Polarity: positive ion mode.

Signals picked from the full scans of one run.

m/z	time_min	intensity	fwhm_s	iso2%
629.581	17.71	8.6e1	6	-
721.679	17.71	7.3e1	4	-
605.895	17.71	4.4e1	2	-
1074.761	17.71	4.2e1	7	-
583.487	17.71	3.7e1	5	-
540.545	17.72	1.3e2	10	-
651.639	17.72	1.2e2	6	-
645.618	17.72	1.1e2	4	-
553.542	17.72	8.2e1	5	-
655.584	17.72	6.7e1	7	-
761.711	17.72	4.2e1	4	-
406.340	17.72	4.1e1	4	-
446.886	17.72	3.3e1	6	-
1008.816	17.72	2.5e1	5	-
605.575	17.72	1.2e2	11	-
1110.819	17.72	1.2e2	3	-
601.541	17.72	1.0e2	8	-
589.544	17.72	9.7e1	14	-
551.538	17.72	9.7e1	9	-
563.532	17.72	9.3e1	5	-
684.645	17.72	8.7e1	3	-
586.545	17.72	7.1e1	6	-
421.324	17.72	2.9e1	3	-
481.453	17.72	2.8e1	6	-
735.663	17.73	4.4e1	5	-
769.724	17.73	3.4e1	7	-
649.639	17.74	1.2e2	6	-
643.597	17.74	8.8e1	8	-
520.480	17.74	7.5e1	4	-
613.557	17.74	6.6e1	5	-
542.566	17.74	5.2e1	4	-
798.757	17.74	3.3e1	4	-
602.573	17.75	1.3e2	4	-
524.518	17.75	1.2e2	4	-
591.571	17.75	1.1e2	5	-
577.545	17.75	1.0e2	4	-
556.580	17.75	6.2e1	4	-
545.478	17.75	5.3e1	7	-
625.532	17.75	5.1e1	4	-
945.835	17.75	5.0e1	4	-
615.557	17.76	9.2e1	6	-
671.624	17.76	9.1e1	7	-
101.072	17.76	8.9e1	12	-
533.488	17.76	6.2e1	3	-
766.757	17.76	4.4e1	6	-
667.570	17.76	4.3e1	5	-
543.471	17.76	3.7e1	6	-
661.643	17.77	1.2e2	7	-
704.702	17.77	1.2e2	3	-
673.639	17.77	1.1e2	9	-
603.567	17.77	1.1e2	11	-
617.580	17.77	1.0e2	8	-
657.611	17.77	1.0e2	6	-
702.681	17.77	9.4e1	7	-
689.671	17.77	8.8e1	5	-
559.507	17.77	6.1e1	8	-
505.447	17.77	4.8e1	7	-
517.448	17.77	4.3e1	6	-
484.482	17.77	4.1e1	4	-
478.449	17.77	3.3e1	4	-
656.608	17.77	8.4e1	4	-
497.495	17.77	3.5e1	3	-
502.437	17.77	2.6e1	5	-
547.502	17.78	7.2e1	11	-
468.459	17.78	3.6e1	5	-
677.663	17.79	1.2e2	5	-
146.985	17.79	1.0e2	9	-
103.956	17.81	8.3e1	9	-
115.968	17.82	1.3e2	2	-
105.963	17.82	1.2e2	2	-
103.508	17.82	1.0e2	2	-
171.993	17.82	5.1e1	4	-
421.802	17.83	1.2e2	3	-
537.199	17.83	1.2e2	4	-
180.967	17.83	3.6e1	5	-
108.963	17.84	2.9e1	3	-
110.521	17.86	5.2e1	12	-
239.895	17.87	3.9e1	6	-
136.463	17.87	1.4e1	4	-
127.454	17.88	1.1e1	6	-
358.812	17.88	4.6e1	4	-
375.803	17.88	3.4e1	4	-
201.004	17.88	2.9e1	4	-
169.980	17.89	7.3e1	4	-
379.798	17.89	2.2e1	5	-
170.971	17.89	1.7e1	4	-
133.934	17.90	8.8e1	3	-
112.964	17.90	5.8e1	4	-
109.022	17.91	2.6e1	10	-
303.885	17.92	1.0e2	4	-
408.798	17.92	6.3e1	6	-
201.981	17.92	2.4e1	6	-
320.885	17.92	2.2e1	3	-
246.871	17.93	1.3e2	3	-
287.898	17.93	1.1e2	10	-
159.971	17.94	9.5e1	3	-
142.967	17.94	8.7e1	5	-
114.970	17.94	8.1e1	20	-
115.973	17.94	4.7e1	5	-
163.996	17.94	4.1e1	8	-
169.983	17.94	7.7e1	3	-
490.731	17.94	2.0e1	4	-
556.656	17.94	1.9e1	7	-
111.978	17.95	1.2e2	19	-
172.000	17.95	6.5e1	5	-
149.962	17.95	5.8e1	5	-
144.986	17.95	4.7e1	10	-
147.973	17.96	8.8e1	11	-
139.978	17.96	8.1e1	4	-
125.476	17.96	3.3e1	11	-
103.957	17.96	2.0e1	6	-
133.927	17.96	1.2e1	6	-
414.749	17.97	6.5e1	3	-
112.958	17.97	6.3e1	6	-
236.952	17.97	3.1e1	3	-
387.831	17.97	2.8e1	5	-
145.984	17.97	1.7e1	4	-
652.658	17.98	2.7e1	5	-
334.881	17.99	1.2e2	6	-
415.765	17.99	3.8e1	9	-
203.402	17.99	1.1e1	3	-
210.929	17.99	4.6e1	5	-
249.387	17.99	2.3e1	4	-
494.764	17.99	2.1e1	4	-
159.973	18.00	9.5e1	9	-
336.870	18.00	3.3e1	8	-
310.855	18.01	6.5e1	13	-
112.963	18.01	5.5e1	6	-
453.781	18.01	2.6e1	4	-
141.001	18.01	1.7e1	2	-
246.868	18.02	1.3e2	6	-
300.898	18.02	2.7e1	3	-
195.923	18.02	2.1e1	5	-
338.850	18.03	6.2e1	5	-
414.756	18.03	6.0e1	4	-
115.969	18.03	5.1e1	6	-
291.861	18.03	2.2e1	8	-
165.455	18.04	5.3e1	5	-
140.966	18.04	2.7e1	4	-
136.463	18.04	1.3e1	4	-
720.579	18.04	1.1e1	4	-
293.853	18.04	8.7e1	7	-
412.761	18.04	2.4e1	4	-
100.508	18.04	2.4e1	15	-
252.968	18.04	1.0e1	4	-
139.973	18.05	8.9e1	5	-
193.924	18.06	1.3e2	3	-
334.877	18.07	1.1e2	4	-
408.778	18.08	3.2e1	4	-
244.869	18.08	2.3e1	5	-
117.933	18.08	1.0e1	6	-
139.967	18.10	7.9e1	7	-
140.999	18.10	1.8e1	4	-
145.965	18.10	1.8e1	11	-
141.874	18.10	5.3e0	5	-
165.450	18.11	5.2e1	3	-
182.985	18.12	1.1e2	3	-
193.926	18.12	1.1e2	7	-
115.975	18.12	5.8e1	6	-
131.938	18.12	2.5e1	6	-
128.956	18.13	1.1e2	8	-
151.949	18.13	1.3e1	7	-
109.024	18.13	1.2e1	4	-
460.750	18.14	8.1e0	4	-
133.975	18.15	9.1e0	5	-
299.840	18.15	6.1e0	4	-
117.957	18.15	2.4e1	4	-
152.998	18.15	1.0e1	8	-
410.787	18.16	1.8e1	4	-
308.871	18.16	1.4e1	4	-
361.788	18.16	1.0e1	4	-
122.972	18.16	9.1e0	5	-
182.991	18.17	8.4e1	7	-
200.999	18.17	8.0e0	5	-
142.966	18.18	5.8e1	5	-
282.859	18.18	6.1e0	5	-
220.869	18.18	5.1e0	5	-
297.878	18.19	7.1e0	4	-
165.452	18.20	2.1e1	7	-
480.725	18.20	1.1e1	5	-
187.984	18.20	6.1e0	6	-
114.973	18.21	4.7e1	10	-
144.987	18.21	1.8e1	5	-
155.995	18.21	1.1e1	4	-
195.925	18.23	1.7e1	4	-
186.964	18.24	5.7e1	6	-
105.964	18.24	1.5e1	7	-
304.875	18.24	1.1e1	5	-
135.949	18.24	8.1e0	4	-
129.952	18.24	7.1e0	4	-
234.953	18.25	4.4e1	5	-
338.849	18.26	3.9e1	4	-
163.937	18.26	9.1e0	3	-
174.967	18.26	3.5e0	4	-
159.972	18.27	5.7e1	3	-
100.930	18.27	7.2e0	6	-
165.443	18.28	1.1e1	5	-
171.995	18.29	1.4e1	4	-
262.846	18.29	1.0e1	3	-
160.983	18.29	8.1e0	7	-
